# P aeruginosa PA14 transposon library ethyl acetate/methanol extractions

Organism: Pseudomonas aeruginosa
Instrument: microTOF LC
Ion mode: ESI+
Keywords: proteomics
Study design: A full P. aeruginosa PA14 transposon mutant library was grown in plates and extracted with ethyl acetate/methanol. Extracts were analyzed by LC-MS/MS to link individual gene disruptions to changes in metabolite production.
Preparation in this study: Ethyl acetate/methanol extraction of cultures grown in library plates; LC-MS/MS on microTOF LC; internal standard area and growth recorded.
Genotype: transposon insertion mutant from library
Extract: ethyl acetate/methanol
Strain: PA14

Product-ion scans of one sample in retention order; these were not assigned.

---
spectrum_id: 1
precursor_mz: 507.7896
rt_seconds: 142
mz: [70.0658, 169.1333, 213.1212, 217.1197, 266.1277, 295.1525, 301.1522, 314.1734, 446.2158, 474.2049]
intensity: [265, 242, 235, 1000, 345, 216, 250, 818, 265, 326]

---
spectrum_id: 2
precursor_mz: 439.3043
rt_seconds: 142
mz: [70.0699, 86.0982, 183.1530, 211.1467, 212.1521, 213.1284, 217.1183, 229.1552, 326.2066, 327.2124]
intensity: [221, 359, 705, 1000, 301, 269, 221, 542, 838, 165]

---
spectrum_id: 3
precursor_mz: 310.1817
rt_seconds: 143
mz: [70.0646, 84.0822, 104.0534, 120.0832, 130.0838, 147.1150, 217.1373, 226.1521, 244.1675, 300.1721]
intensity: [403, 174, 195, 408, 199, 856, 654, 168, 1000, 218]

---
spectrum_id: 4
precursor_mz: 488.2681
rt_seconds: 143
mz: [70.0654, 120.0833, 147.0778, 217.1377, 233.1318, 244.1328, 245.1280, 261.1237, 341.1823, 342.1865]
intensity: [238, 506, 392, 716, 199, 992, 355, 179, 1000, 179]

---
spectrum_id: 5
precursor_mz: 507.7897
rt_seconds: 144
mz: [181.0997, 217.1193, 218.1306, 227.1216, 230.1390, 300.1427, 314.1786, 328.1700, 346.1571, 363.1854]
intensity: [373, 1000, 183, 170, 154, 188, 271, 296, 199, 199]

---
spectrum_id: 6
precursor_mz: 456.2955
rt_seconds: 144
mz: [169.1338, 197.1304, 198.1240, 226.1188, 242.1507, 243.1374, 245.1360, 260.1609, 357.2157, 358.2126]
intensity: [461, 606, 348, 993, 626, 362, 246, 393, 1000, 321]

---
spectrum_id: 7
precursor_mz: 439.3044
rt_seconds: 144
mz: [86.0975, 183.1512, 184.1468, 211.1439, 213.1257, 229.1598, 244.1640, 259.0857, 326.2148, 348.2206]
intensity: [128, 675, 170, 1000, 174, 812, 147, 81, 400, 99]

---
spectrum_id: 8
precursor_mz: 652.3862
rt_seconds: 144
mz: [208.1104, 209.0933, 211.1491, 217.1191, 276.1772, 314.1748, 315.1726, 322.1780, 339.2020, 634.3604]
intensity: [71, 98, 60, 292, 116, 1000, 101, 113, 163, 84]

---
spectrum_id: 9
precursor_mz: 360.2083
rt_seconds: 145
mz: [70.0663, 104.0519, 120.0827, 132.0511, 183.1562, 213.1256, 229.1566, 230.1587, 306.1489, 312.2008]
intensity: [100, 83, 109, 70, 58, 196, 1000, 108, 54, 59]

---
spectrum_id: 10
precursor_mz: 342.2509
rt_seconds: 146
mz: [70.0669, 86.0951, 87.1027, 183.1506, 203.1245, 212.0873, 229.1553, 230.1587, 250.1156, 252.1358]
intensity: [42, 104, 31, 71, 32, 34, 1000, 105, 30, 35]

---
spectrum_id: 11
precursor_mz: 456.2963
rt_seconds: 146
mz: [169.1367, 197.1316, 198.1268, 226.1230, 242.1495, 243.1360, 260.1634, 263.1375, 357.2127, 360.1907]
intensity: [345, 546, 354, 996, 626, 434, 530, 410, 1000, 265]

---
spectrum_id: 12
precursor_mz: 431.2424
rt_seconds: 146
mz: [116.0770, 141.1053, 142.1089, 169.0984, 170.0688, 216.1300, 217.1382, 245.1296, 263.1393, 270.1198]
intensity: [223, 299, 194, 1000, 160, 199, 556, 437, 216, 146]

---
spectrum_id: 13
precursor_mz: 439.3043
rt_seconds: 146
mz: [70.0693, 86.0951, 116.0718, 183.1498, 184.1527, 211.1458, 212.1471, 229.1560, 230.1644, 326.2095]
intensity: [109, 153, 107, 699, 148, 736, 136, 782, 83, 1000]

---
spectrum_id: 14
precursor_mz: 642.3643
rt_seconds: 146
mz: [86.0944, 185.1688, 217.1200, 226.1197, 245.1205, 312.1621, 314.1667, 331.1581, 355.1598, 472.2401]
intensity: [110, 110, 118, 1000, 118, 113, 171, 118, 241, 606]

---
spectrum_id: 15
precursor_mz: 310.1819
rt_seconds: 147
mz: [70.0667, 104.0542, 120.0838, 130.0851, 147.1137, 217.1358, 218.1345, 226.1566, 244.1680, 300.1709]
intensity: [275, 244, 480, 119, 491, 623, 120, 226, 1000, 192]

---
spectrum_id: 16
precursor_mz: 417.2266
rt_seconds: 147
mz: [70.0674, 116.0657, 120.0836, 127.0892, 155.0823, 156.0863, 244.1720, 263.1440, 274.1507, 302.1503]
intensity: [62, 39, 67, 489, 1000, 128, 45, 42, 47, 98]

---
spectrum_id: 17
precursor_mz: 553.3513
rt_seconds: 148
mz: [183.1510, 211.1459, 212.1046, 229.1562, 230.1574, 309.1492, 325.1862, 326.1919, 343.2003, 440.2484]
intensity: [97, 147, 401, 1000, 138, 172, 223, 88, 102, 149]

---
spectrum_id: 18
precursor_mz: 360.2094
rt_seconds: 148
mz: [70.0668, 120.0816, 155.1206, 181.0986, 214.1276, 215.1391, 217.1353, 229.1555, 230.1558, 263.1406]
intensity: [103, 91, 85, 164, 87, 99, 174, 1000, 114, 99]

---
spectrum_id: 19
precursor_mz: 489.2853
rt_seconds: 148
mz: [116.0727, 136.0783, 183.1516, 211.1450, 233.1320, 234.1360, 245.1336, 261.1233, 279.1355, 376.1882]
intensity: [203, 350, 423, 663, 1000, 117, 205, 938, 372, 176]

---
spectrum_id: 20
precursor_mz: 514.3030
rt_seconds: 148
mz: [96.0850, 116.0716, 211.0987, 229.1559, 230.1578, 298.1273, 329.1912, 440.2583, 470.3107, 508.7464]
intensity: [99, 80, 87, 1000, 145, 101, 92, 96, 84, 92]

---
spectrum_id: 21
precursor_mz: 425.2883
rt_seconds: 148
mz: [70.0651, 86.0984, 116.0739, 169.1356, 170.1376, 183.1508, 197.1296, 211.1453, 212.1422, 310.2132]
intensity: [254, 98, 192, 569, 108, 734, 719, 1000, 176, 99]

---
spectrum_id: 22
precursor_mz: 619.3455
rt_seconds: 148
mz: [201.1059, 213.1186, 217.1285, 226.1573, 229.1039, 244.1667, 245.1365, 376.1723, 378.1626, 391.2294]
intensity: [240, 121, 231, 126, 210, 1000, 251, 395, 114, 281]

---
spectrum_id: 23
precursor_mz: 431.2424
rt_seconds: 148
mz: [70.0646, 141.1074, 147.1096, 169.0983, 217.1339, 244.1650, 245.1267, 246.1346, 263.1480, 391.2357]
intensity: [201, 173, 211, 506, 472, 1000, 695, 198, 327, 170]

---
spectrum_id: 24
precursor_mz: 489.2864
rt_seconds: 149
mz: [116.0724, 136.0774, 183.1511, 211.1459, 233.1317, 234.1335, 261.1262, 279.1368, 374.2072, 376.1865]
intensity: [260, 507, 631, 932, 1000, 150, 657, 628, 146, 149]

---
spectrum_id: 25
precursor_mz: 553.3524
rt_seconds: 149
mz: [183.1503, 211.1465, 212.1054, 229.1569, 230.1604, 309.1483, 325.1894, 326.1794, 343.1986, 440.2506]
intensity: [115, 133, 363, 1000, 130, 231, 152, 94, 126, 188]

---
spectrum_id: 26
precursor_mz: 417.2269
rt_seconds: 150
mz: [70.0643, 116.0711, 120.0836, 127.0879, 142.0861, 155.0829, 156.0848, 217.1348, 263.1412, 274.1606]
intensity: [223, 161, 186, 802, 76, 1000, 127, 114, 111, 111]

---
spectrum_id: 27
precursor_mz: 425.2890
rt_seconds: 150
mz: [70.0687, 72.0788, 116.0753, 169.1349, 183.1516, 197.1309, 211.1468, 212.1523, 215.1439, 312.1999]
intensity: [146, 99, 172, 854, 327, 530, 1000, 149, 210, 139]

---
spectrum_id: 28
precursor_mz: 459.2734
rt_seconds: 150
mz: [70.0647, 169.1343, 197.1292, 198.1277, 245.1260, 263.1414, 264.1457, 360.1934, 361.1946, 364.2191]
intensity: [68, 414, 195, 50, 46, 1000, 135, 671, 96, 51]

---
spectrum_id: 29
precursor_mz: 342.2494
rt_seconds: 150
mz: [70.0658, 86.0963, 145.1030, 183.1564, 197.1589, 219.1316, 229.1575, 230.1639, 255.0915, 325.1257]
intensity: [150, 134, 67, 95, 81, 71, 1000, 126, 71, 93]

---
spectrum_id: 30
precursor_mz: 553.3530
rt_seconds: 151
mz: [167.0846, 183.1507, 211.1449, 212.1051, 229.1573, 230.1602, 309.1466, 325.1891, 343.1985, 440.2505]
intensity: [113, 126, 192, 536, 1000, 122, 263, 258, 121, 248]

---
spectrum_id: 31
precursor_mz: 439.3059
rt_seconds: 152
mz: [70.0651, 86.0971, 98.0606, 183.1513, 184.1524, 211.1474, 229.1571, 230.1581, 326.2099, 327.2115]
intensity: [95, 49, 52, 422, 65, 373, 1000, 117, 717, 175]

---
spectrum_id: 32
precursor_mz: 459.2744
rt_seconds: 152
mz: [70.0661, 169.1351, 195.1125, 197.1310, 229.1575, 239.0898, 263.1406, 264.1428, 360.1934, 361.1963]
intensity: [83, 544, 81, 190, 61, 47, 1000, 193, 727, 236]

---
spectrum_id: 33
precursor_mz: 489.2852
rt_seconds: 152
mz: [116.0685, 136.0775, 183.1487, 211.1439, 233.1326, 245.1308, 261.1290, 263.1429, 279.1382, 376.1897]
intensity: [304, 246, 592, 660, 728, 566, 1000, 825, 369, 249]

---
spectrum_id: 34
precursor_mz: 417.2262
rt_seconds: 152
mz: [70.0685, 116.0772, 120.0815, 121.0940, 127.0895, 155.0818, 201.1039, 253.0579, 259.1678, 274.1519]
intensity: [108, 71, 168, 79, 630, 1000, 77, 64, 77, 121]

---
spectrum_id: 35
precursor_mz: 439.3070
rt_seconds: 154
mz: [70.0655, 86.0980, 98.0620, 116.0718, 183.1515, 211.1476, 229.1582, 230.1611, 326.2116, 327.2119]
intensity: [118, 87, 59, 60, 364, 329, 1000, 122, 751, 112]

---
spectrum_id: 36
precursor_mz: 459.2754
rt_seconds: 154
mz: [70.0656, 72.0796, 169.1365, 170.1410, 197.1318, 263.1417, 264.1480, 348.1933, 360.1947, 361.1998]
intensity: [72, 47, 306, 38, 152, 1000, 151, 43, 959, 137]

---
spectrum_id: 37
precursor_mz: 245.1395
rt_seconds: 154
mz: [98.0609, 103.0565, 120.0838, 125.0707, 153.0687, 154.0750, 155.0777, 172.1140, 173.1210, 217.1426]
intensity: [103, 66, 698, 53, 159, 1000, 110, 72, 50, 73]

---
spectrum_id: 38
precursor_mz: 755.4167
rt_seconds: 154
mz: [184.1115, 212.1038, 213.1061, 229.1569, 230.1584, 309.1496, 343.1990, 423.2220, 440.2516, 441.2529]
intensity: [143, 630, 83, 1000, 84, 114, 95, 69, 672, 167]

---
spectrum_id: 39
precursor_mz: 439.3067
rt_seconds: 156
mz: [70.0657, 86.0988, 116.0729, 126.0552, 183.1506, 211.1463, 229.1558, 230.1611, 326.2085, 327.2133]
intensity: [128, 80, 80, 64, 535, 361, 1000, 101, 737, 80]

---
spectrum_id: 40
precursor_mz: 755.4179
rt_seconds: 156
mz: [167.0834, 184.1103, 212.1052, 229.1568, 230.1598, 309.1503, 316.1530, 326.1698, 440.2512, 441.2527]
intensity: [89, 124, 816, 1000, 130, 88, 72, 66, 709, 136]

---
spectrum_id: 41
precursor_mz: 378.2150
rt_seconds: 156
mz: [70.0662, 86.0956, 157.0626, 167.0828, 175.0705, 184.1123, 203.0699, 212.1035, 229.1582, 309.1390]
intensity: [408, 411, 479, 707, 558, 306, 563, 793, 1000, 579]

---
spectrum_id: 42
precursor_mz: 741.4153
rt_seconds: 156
mz: [183.1538, 217.1345, 230.1143, 302.1489, 337.2265, 365.2160, 484.2881, 485.2906, 512.2850, 594.3204]
intensity: [334, 363, 1000, 285, 422, 398, 461, 281, 568, 319]

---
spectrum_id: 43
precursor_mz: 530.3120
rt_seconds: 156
mz: [120.0842, 127.0909, 155.0844, 156.0844, 217.1324, 229.1564, 230.1580, 245.1308, 286.1750, 384.2292]
intensity: [121, 123, 205, 115, 109, 1000, 139, 77, 165, 95]

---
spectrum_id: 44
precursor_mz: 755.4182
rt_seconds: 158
mz: [167.0810, 184.1090, 212.1042, 213.1104, 229.1570, 230.1534, 309.1481, 343.1972, 440.2503, 441.2532]
intensity: [130, 160, 978, 134, 1000, 95, 91, 81, 593, 137]

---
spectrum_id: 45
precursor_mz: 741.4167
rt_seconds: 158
mz: [120.0829, 155.0813, 183.1518, 217.1403, 230.1173, 337.2269, 365.2167, 484.2928, 512.2877, 594.3246]
intensity: [236, 890, 233, 249, 1000, 675, 414, 558, 704, 280]

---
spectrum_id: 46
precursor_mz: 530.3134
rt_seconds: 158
mz: [120.0845, 127.0896, 155.0835, 183.1516, 217.1336, 229.1567, 270.1473, 286.1776, 302.1577, 383.2260]
intensity: [83, 260, 202, 77, 82, 1000, 93, 167, 111, 182]

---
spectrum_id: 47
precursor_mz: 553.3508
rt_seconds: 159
mz: [86.1001, 155.1204, 195.1123, 200.1389, 213.0975, 229.1533, 230.1587, 325.2002, 326.2083, 327.2115]
intensity: [64, 77, 139, 84, 115, 591, 141, 63, 1000, 180]

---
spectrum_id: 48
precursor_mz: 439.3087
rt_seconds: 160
mz: [70.0656, 86.0977, 116.0729, 183.1522, 184.1535, 211.1478, 212.1507, 229.1579, 324.2287, 326.2106]
intensity: [56, 76, 123, 748, 68, 1000, 120, 187, 42, 122]

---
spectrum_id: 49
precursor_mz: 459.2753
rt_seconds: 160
mz: [70.0663, 169.1339, 170.1377, 195.1183, 197.1307, 263.1403, 264.1427, 360.1908, 361.1976, 364.2236]
intensity: [74, 278, 72, 61, 211, 1000, 148, 596, 121, 63]

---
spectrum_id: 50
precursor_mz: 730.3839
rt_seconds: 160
mz: [167.0825, 217.1349, 226.1553, 244.1686, 245.1650, 340.1325, 341.1392, 391.2334, 459.2086, 488.2862]
intensity: [58, 252, 215, 1000, 119, 222, 67, 71, 99, 108]

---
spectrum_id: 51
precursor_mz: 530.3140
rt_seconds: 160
mz: [127.0898, 128.0885, 155.0815, 217.1364, 229.1557, 230.1611, 245.1290, 286.1801, 302.1476, 383.2265]
intensity: [135, 59, 373, 96, 1000, 109, 100, 105, 66, 151]

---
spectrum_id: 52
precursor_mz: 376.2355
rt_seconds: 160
mz: [70.0646, 120.0823, 142.0935, 213.0907, 229.1563, 230.1565, 239.1795, 263.1408, 270.1581, 280.1277]
intensity: [140, 350, 71, 69, 1000, 84, 64, 86, 79, 76]

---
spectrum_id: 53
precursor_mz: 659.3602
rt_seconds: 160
mz: [120.0816, 141.1067, 169.0957, 199.1065, 227.1045, 247.1288, 316.1659, 326.1833, 344.1832, 345.1868]
intensity: [155, 154, 240, 189, 457, 134, 175, 110, 1000, 101]

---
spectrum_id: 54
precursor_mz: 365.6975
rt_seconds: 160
mz: [70.0646, 129.1148, 147.1180, 167.0845, 168.0850, 217.1361, 244.1690, 245.1646, 246.1294, 282.1154]
intensity: [136, 114, 463, 1000, 210, 562, 713, 165, 132, 143]

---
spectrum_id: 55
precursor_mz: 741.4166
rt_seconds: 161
mz: [155.0805, 183.1490, 229.1555, 230.1136, 245.1346, 302.1546, 337.2235, 365.2161, 484.2901, 512.2867]
intensity: [359, 339, 205, 1000, 185, 216, 532, 390, 355, 306]

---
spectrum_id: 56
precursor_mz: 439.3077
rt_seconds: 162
mz: [70.0660, 86.0973, 116.0732, 183.1518, 184.1556, 211.1469, 212.1491, 229.1566, 230.1618, 326.2098]
intensity: [105, 88, 194, 1000, 90, 966, 86, 349, 54, 162]

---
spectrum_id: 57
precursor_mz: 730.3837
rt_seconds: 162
mz: [130.0885, 147.1153, 217.1353, 226.1559, 244.1685, 245.1648, 340.1322, 459.2048, 488.2916, 489.2904]
intensity: [84, 115, 352, 164, 1000, 119, 178, 96, 199, 82]

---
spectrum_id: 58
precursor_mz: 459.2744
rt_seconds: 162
mz: [70.0673, 120.0838, 169.1352, 195.1189, 197.1320, 217.1318, 263.1417, 264.1440, 360.1935, 361.1902]
intensity: [68, 53, 488, 83, 157, 48, 1000, 130, 964, 85]

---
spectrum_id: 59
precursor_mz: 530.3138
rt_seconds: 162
mz: [127.0900, 155.0836, 183.1497, 217.1373, 229.1576, 230.1589, 245.1298, 286.1762, 302.1490, 383.2300]
intensity: [146, 249, 76, 161, 1000, 73, 170, 191, 63, 197]

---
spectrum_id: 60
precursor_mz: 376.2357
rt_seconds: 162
mz: [108.0575, 111.0596, 120.0860, 167.1502, 188.1239, 191.0639, 217.1322, 229.1563, 247.0410, 263.1336]
intensity: [103, 103, 300, 127, 117, 110, 190, 1000, 103, 103]

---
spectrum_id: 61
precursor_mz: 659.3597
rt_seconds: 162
mz: [169.0993, 199.1086, 227.1061, 229.1225, 245.1278, 247.1327, 316.1694, 344.1851, 345.1837, 491.2504]
intensity: [290, 216, 406, 136, 93, 110, 109, 1000, 164, 153]

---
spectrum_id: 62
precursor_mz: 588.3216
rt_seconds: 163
mz: [183.1501, 199.1109, 211.1460, 213.0914, 217.1352, 227.1049, 245.1307, 247.1331, 263.1509, 344.1859]
intensity: [190, 359, 224, 139, 266, 765, 187, 220, 244, 1000]

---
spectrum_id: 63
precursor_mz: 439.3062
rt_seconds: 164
mz: [70.0647, 86.0959, 116.0740, 183.1518, 184.1553, 211.1467, 212.1487, 229.1575, 324.2336, 326.2102]
intensity: [142, 102, 156, 833, 103, 1000, 94, 324, 80, 174]

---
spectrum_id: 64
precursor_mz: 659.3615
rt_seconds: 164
mz: [141.1044, 169.0984, 199.1098, 227.1057, 229.1200, 245.1259, 316.1676, 344.1842, 345.1874, 491.2528]
intensity: [108, 267, 170, 375, 116, 80, 92, 1000, 128, 109]

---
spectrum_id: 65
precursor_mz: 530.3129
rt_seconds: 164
mz: [120.0846, 127.0893, 155.0856, 217.1343, 229.1567, 230.1584, 245.1292, 286.1758, 302.1548, 383.2304]
intensity: [62, 64, 373, 107, 1000, 95, 84, 209, 88, 177]

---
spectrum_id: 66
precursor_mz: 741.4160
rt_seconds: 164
mz: [155.0828, 183.1516, 217.1374, 230.1162, 231.1164, 245.1299, 337.2262, 365.2201, 484.2899, 512.2871]
intensity: [387, 328, 469, 990, 240, 217, 580, 611, 720, 1000]

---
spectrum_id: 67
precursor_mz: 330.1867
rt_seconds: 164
mz: [72.0823, 120.0829, 141.1037, 142.1089, 169.0966, 183.1141, 217.1374, 227.1005, 270.1569, 298.1533]
intensity: [232, 749, 719, 230, 1000, 362, 311, 235, 457, 530]

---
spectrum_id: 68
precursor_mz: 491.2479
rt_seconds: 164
mz: [104.0535, 116.0714, 120.0853, 201.1083, 217.1321, 229.1040, 245.1289, 263.1431, 360.1918, 376.1713]
intensity: [463, 317, 333, 268, 1000, 535, 590, 391, 179, 862]

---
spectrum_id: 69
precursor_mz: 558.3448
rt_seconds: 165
mz: [126.0537, 166.0868, 171.1529, 195.1158, 199.1443, 229.1568, 263.1407, 264.1445, 360.1935, 361.1910]
intensity: [31, 60, 34, 26, 37, 41, 770, 70, 1000, 128]

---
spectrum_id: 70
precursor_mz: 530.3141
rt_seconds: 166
mz: [120.0812, 127.0891, 155.0824, 217.1348, 229.1572, 230.1617, 245.1330, 284.1405, 286.1761, 383.2269]
intensity: [69, 239, 310, 99, 1000, 129, 69, 80, 166, 145]

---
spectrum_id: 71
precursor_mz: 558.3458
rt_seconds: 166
mz: [70.0645, 171.1485, 195.1154, 199.1492, 217.1329, 263.1402, 264.1442, 360.1932, 361.1979, 362.2000]
intensity: [65, 33, 76, 43, 34, 788, 115, 1000, 111, 37]

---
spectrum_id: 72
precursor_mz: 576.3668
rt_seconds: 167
mz: [110.0743, 178.1297, 183.1505, 184.1579, 211.1453, 223.1561, 229.1546, 251.1531, 326.2138, 461.2740]
intensity: [228, 194, 423, 149, 690, 997, 248, 1000, 183, 158]

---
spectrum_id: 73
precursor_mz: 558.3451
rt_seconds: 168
mz: [70.0661, 171.1478, 173.1292, 195.1123, 229.1535, 247.1159, 263.1400, 264.1463, 360.1948, 361.2006]
intensity: [94, 62, 45, 64, 55, 41, 1000, 119, 897, 116]

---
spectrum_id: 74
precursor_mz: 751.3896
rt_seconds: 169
mz: [166.0872, 169.1344, 197.1311, 233.1303, 261.1262, 263.1397, 326.1708, 342.1767, 360.1932, 489.2291]
intensity: [237, 397, 318, 295, 553, 603, 430, 214, 262, 1000]

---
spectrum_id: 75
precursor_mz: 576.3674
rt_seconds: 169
mz: [110.0741, 178.1369, 183.1504, 211.1480, 212.1509, 223.1556, 229.1584, 251.1525, 326.2083, 327.2091]
intensity: [193, 375, 305, 394, 161, 1000, 178, 746, 365, 180]

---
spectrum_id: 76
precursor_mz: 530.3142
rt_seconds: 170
mz: [120.0835, 127.0885, 155.0835, 217.1372, 229.1578, 230.1617, 284.1408, 286.1800, 302.1552, 383.2334]
intensity: [75, 149, 276, 74, 1000, 98, 85, 148, 78, 132]

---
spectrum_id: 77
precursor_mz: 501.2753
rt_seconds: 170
mz: [136.0780, 155.0834, 213.0902, 217.1350, 230.1184, 233.1317, 245.1316, 252.1341, 261.1176, 337.2299]
intensity: [213, 403, 211, 441, 1000, 228, 390, 224, 270, 390]

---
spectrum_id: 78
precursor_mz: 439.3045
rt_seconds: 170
mz: [70.0654, 98.0606, 183.1528, 211.1478, 229.1563, 230.1623, 305.1127, 326.2104, 327.2139, 399.1992]
intensity: [137, 75, 200, 248, 1000, 153, 59, 875, 122, 59]

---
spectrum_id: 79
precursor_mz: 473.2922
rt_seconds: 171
mz: [70.0662, 175.1038, 183.1512, 217.1380, 217.9662, 229.1568, 230.1552, 245.1257, 314.1975, 376.2130]
intensity: [212, 98, 93, 416, 91, 1000, 91, 174, 93, 98]

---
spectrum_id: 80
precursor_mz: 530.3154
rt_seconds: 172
mz: [70.0658, 120.0840, 127.0891, 155.0835, 229.1579, 230.1597, 245.1316, 274.1584, 284.1416, 302.1547]
intensity: [50, 45, 255, 321, 1000, 117, 41, 48, 71, 43]

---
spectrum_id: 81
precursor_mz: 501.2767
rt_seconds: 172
mz: [155.0823, 183.1510, 213.0898, 230.1171, 231.1145, 233.1305, 245.1306, 252.1338, 261.1270, 337.2267]
intensity: [388, 217, 243, 1000, 141, 186, 155, 143, 187, 266]

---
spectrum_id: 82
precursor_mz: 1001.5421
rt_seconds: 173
mz: [155.0832, 183.1538, 217.1295, 230.1149, 337.2243, 338.2255, 365.2194, 594.3251, 595.3293, 772.4163]
intensity: [182, 198, 176, 587, 1000, 220, 665, 775, 194, 192]

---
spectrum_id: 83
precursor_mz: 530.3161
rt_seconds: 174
mz: [70.0664, 120.0828, 127.0895, 155.0831, 183.1499, 229.1577, 230.1592, 274.1559, 284.1417, 302.1510]
intensity: [37, 53, 255, 380, 42, 1000, 122, 38, 83, 47]

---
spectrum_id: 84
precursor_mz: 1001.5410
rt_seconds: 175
mz: [155.0826, 230.1152, 233.1306, 252.1379, 261.1251, 337.2237, 338.2240, 365.2206, 594.3295, 595.3292]
intensity: [214, 569, 143, 283, 234, 1000, 173, 599, 574, 157]

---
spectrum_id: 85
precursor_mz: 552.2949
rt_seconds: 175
mz: [136.0781, 203.1152, 211.1450, 229.1550, 296.1431, 314.1355, 342.1320, 343.1480, 439.1908, 440.1961]
intensity: [244, 134, 589, 278, 211, 161, 161, 167, 1000, 227]

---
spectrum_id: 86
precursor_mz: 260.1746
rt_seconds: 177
mz: [155.0810, 159.0737, 172.0757, 175.0657, 176.0665, 184.0778, 186.0920, 188.0695, 242.1525, 243.1587]
intensity: [200, 497, 255, 1000, 221, 366, 345, 711, 400, 290]

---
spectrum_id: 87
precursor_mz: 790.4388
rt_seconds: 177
mz: [155.0841, 229.1576, 230.1652, 233.1303, 261.1236, 286.1718, 383.2301, 384.2333, 408.1894, 627.3664]
intensity: [135, 555, 192, 176, 154, 285, 1000, 378, 183, 179]

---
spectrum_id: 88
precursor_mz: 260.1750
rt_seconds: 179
mz: [146.0564, 147.0672, 159.0663, 160.0708, 172.0719, 175.0670, 176.0663, 187.0956, 188.0708, 212.1055]
intensity: [126, 405, 232, 274, 307, 1000, 377, 130, 135, 172]

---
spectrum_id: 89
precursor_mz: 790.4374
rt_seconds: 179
mz: [136.0800, 155.0818, 229.1589, 230.1598, 233.1267, 245.1322, 261.1253, 286.1771, 383.2292, 384.2315]
intensity: [245, 205, 627, 147, 177, 126, 161, 181, 1000, 216]

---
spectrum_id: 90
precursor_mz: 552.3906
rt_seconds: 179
mz: [86.1002, 184.1545, 187.1018, 197.1370, 211.1480, 229.1550, 254.1331, 298.2153, 308.1892, 326.0798]
intensity: [82, 132, 89, 82, 553, 1000, 73, 71, 80, 75]

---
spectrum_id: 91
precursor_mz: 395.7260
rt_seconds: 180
mz: [70.0673, 136.0752, 155.0847, 217.1340, 218.1377, 229.1558, 233.1289, 245.1281, 261.1231, 286.1729]
intensity: [383, 812, 325, 1000, 253, 390, 426, 329, 451, 242]

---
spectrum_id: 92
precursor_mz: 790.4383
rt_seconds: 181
mz: [136.0803, 155.0828, 217.1365, 229.1570, 233.1302, 261.1241, 286.1764, 383.2276, 384.2338, 530.2958]
intensity: [111, 152, 93, 414, 200, 135, 186, 1000, 231, 113]

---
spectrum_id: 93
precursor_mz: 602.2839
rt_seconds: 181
mz: [120.0886, 167.0830, 217.1370, 218.1457, 229.1515, 245.1277, 257.0918, 263.1386, 340.1320, 360.1981]
intensity: [125, 236, 1000, 117, 97, 412, 119, 158, 204, 234]

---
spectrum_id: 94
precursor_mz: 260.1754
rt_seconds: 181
mz: [120.0816, 130.0662, 158.0637, 159.0683, 172.0782, 175.0642, 183.0697, 186.0913, 188.0708, 198.0996]
intensity: [290, 226, 277, 697, 387, 1000, 200, 219, 200, 219]

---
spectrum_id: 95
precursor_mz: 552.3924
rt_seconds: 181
mz: [70.0659, 183.1532, 211.1446, 226.1049, 229.1565, 230.1587, 255.1706, 306.2178, 322.1783, 324.2308]
intensity: [66, 318, 541, 69, 1000, 140, 77, 62, 63, 88]

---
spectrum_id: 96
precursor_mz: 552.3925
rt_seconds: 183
mz: [70.0686, 86.0944, 183.1505, 211.1468, 212.1497, 229.1562, 230.1615, 306.2211, 324.2287, 342.2381]
intensity: [52, 29, 348, 421, 95, 1000, 167, 40, 113, 39]

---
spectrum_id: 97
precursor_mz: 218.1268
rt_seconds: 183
mz: [83.0524, 94.0654, 158.0627, 159.0683, 160.0800, 173.1020, 175.0643, 176.0757, 186.0907, 216.1387]
intensity: [118, 96, 254, 1000, 99, 110, 198, 104, 283, 259]

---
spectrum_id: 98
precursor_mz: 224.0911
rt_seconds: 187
mz: [152.0524, 153.0449, 170.0634, 171.0583, 179.0619, 180.0652, 181.0787, 197.0757, 207.0569, 208.0598]
intensity: [74, 31, 32, 29, 1000, 169, 80, 62, 499, 70]

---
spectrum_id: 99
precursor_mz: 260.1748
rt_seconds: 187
mz: [133.0449, 146.0641, 159.0688, 160.0683, 162.0635, 172.0729, 174.0634, 175.0633, 186.0917, 188.0737]
intensity: [135, 197, 271, 135, 163, 425, 135, 1000, 348, 255]

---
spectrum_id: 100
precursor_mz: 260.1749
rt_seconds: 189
mz: [116.0538, 158.0616, 159.0665, 160.0768, 162.0637, 175.0663, 176.0686, 186.0875, 188.0764, 189.0829]
intensity: [219, 290, 551, 138, 242, 1000, 205, 391, 298, 175]

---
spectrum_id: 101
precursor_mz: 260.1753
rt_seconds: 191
mz: [146.0614, 147.0708, 159.0703, 160.0734, 162.0597, 172.0761, 175.0641, 176.0707, 186.0901, 187.1019]
intensity: [182, 326, 669, 189, 221, 168, 1000, 218, 609, 177]

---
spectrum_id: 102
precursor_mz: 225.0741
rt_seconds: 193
mz: [120.0467, 130.0444, 153.0478, 171.0568, 178.0367, 179.0626, 180.0651, 197.0682, 207.0599, 208.0616]
intensity: [84, 90, 64, 70, 504, 1000, 231, 92, 464, 165]

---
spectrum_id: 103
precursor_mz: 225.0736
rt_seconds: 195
mz: [84.9567, 120.0467, 152.0479, 156.0508, 178.0318, 179.0608, 180.0646, 197.0655, 207.0564, 208.0621]
intensity: [59, 85, 105, 62, 132, 1000, 255, 99, 530, 74]

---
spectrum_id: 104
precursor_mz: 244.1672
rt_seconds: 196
mz: [126.9306, 158.0679, 159.0692, 160.0654, 161.0830, 174.0392, 175.0613, 179.0645, 198.0869, 241.0461]
intensity: [374, 330, 1000, 429, 396, 374, 637, 341, 406, 330]

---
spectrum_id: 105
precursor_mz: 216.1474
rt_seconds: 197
mz: [131.9776, 155.0728, 158.0633, 159.0696, 160.0770, 172.0727, 173.0849, 184.0799, 214.1245]
intensity: [89, 60, 118, 1000, 249, 176, 97, 63, 58]

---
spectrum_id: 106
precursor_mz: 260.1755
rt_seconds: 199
mz: [146.0608, 147.0702, 159.0701, 160.0734, 162.0558, 172.0794, 175.0646, 176.0683, 186.0875, 188.0684]
intensity: [269, 215, 704, 213, 348, 439, 1000, 312, 446, 206]

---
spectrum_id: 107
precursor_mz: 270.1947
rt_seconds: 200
mz: [70.0646, 81.0719, 149.1382, 159.0704, 167.0672, 172.0719, 184.0803, 186.0483, 225.0709, 226.0857]
intensity: [326, 228, 261, 1000, 293, 500, 783, 326, 359, 283]

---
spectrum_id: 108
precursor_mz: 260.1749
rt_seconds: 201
mz: [133.0507, 146.0632, 147.0691, 159.0701, 160.0725, 172.0777, 175.0644, 176.0693, 186.0922, 188.0747]
intensity: [134, 326, 421, 1000, 114, 222, 740, 155, 384, 212]

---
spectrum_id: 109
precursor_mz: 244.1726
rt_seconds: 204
mz: [146.0564, 159.0694, 161.0830, 163.0629, 169.1166, 172.0748, 184.0728, 201.0763, 224.0966, 244.1729]
intensity: [94, 355, 85, 85, 82, 241, 233, 94, 97, 1000]

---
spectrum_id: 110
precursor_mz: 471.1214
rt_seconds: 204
mz: [171.0617, 219.0210, 244.1275, 246.1674, 247.0469, 248.0508, 253.0674, 255.0383, 308.6740, 438.1478]
intensity: [73, 77, 80, 73, 1000, 339, 107, 114, 102, 77]

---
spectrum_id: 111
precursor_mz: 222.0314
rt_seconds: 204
mz: [136.0803, 152.0493, 153.0492, 171.0508, 179.0622, 180.0573, 184.1925, 189.0686, 197.0726, 207.0569]
intensity: [42, 111, 190, 45, 1000, 72, 42, 40, 95, 541]

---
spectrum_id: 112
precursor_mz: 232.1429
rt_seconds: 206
mz: [146.0627, 147.0670, 158.0587, 159.0693, 160.0690, 162.0562, 172.0739, 175.0633, 176.0758, 186.0918]
intensity: [76, 75, 187, 1000, 87, 211, 283, 262, 75, 480]

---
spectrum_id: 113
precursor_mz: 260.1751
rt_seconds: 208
mz: [146.0623, 147.0703, 158.0629, 159.0676, 162.0566, 172.0775, 175.0638, 176.0717, 186.0906, 188.0710]
intensity: [179, 305, 146, 869, 387, 257, 1000, 165, 396, 371]

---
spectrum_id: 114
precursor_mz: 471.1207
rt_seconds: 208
mz: [172.0302, 207.0678, 225.0710, 244.1360, 247.0500, 248.0518, 253.0370, 255.0512, 261.1720, 339.2156]
intensity: [47, 44, 45, 142, 1000, 110, 49, 55, 44, 51]

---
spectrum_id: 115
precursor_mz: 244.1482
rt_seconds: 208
mz: [146.0573, 158.0627, 159.0689, 160.0723, 162.0570, 172.0769, 173.0852, 176.0679, 184.0792, 226.1241]
intensity: [337, 519, 635, 461, 779, 1000, 649, 418, 457, 385]

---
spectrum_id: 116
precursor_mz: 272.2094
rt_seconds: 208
mz: [159.0696, 160.0695, 168.0777, 170.0546, 172.0789, 175.0584, 184.0726, 186.0606, 228.1414, 270.1913]
intensity: [816, 267, 189, 194, 406, 263, 645, 194, 290, 1000]

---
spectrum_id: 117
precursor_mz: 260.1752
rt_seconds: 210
mz: [146.0602, 147.0689, 158.0621, 159.0699, 162.0585, 172.0775, 175.0637, 176.0707, 186.0892, 188.0721]
intensity: [208, 198, 136, 413, 110, 164, 1000, 114, 169, 177]

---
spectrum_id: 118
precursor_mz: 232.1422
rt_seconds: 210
mz: [119.0711, 130.0663, 146.0639, 147.0682, 159.0670, 162.0553, 175.0621, 176.0786, 189.0775, 230.1534]
intensity: [97, 64, 486, 306, 81, 81, 1000, 103, 97, 217]
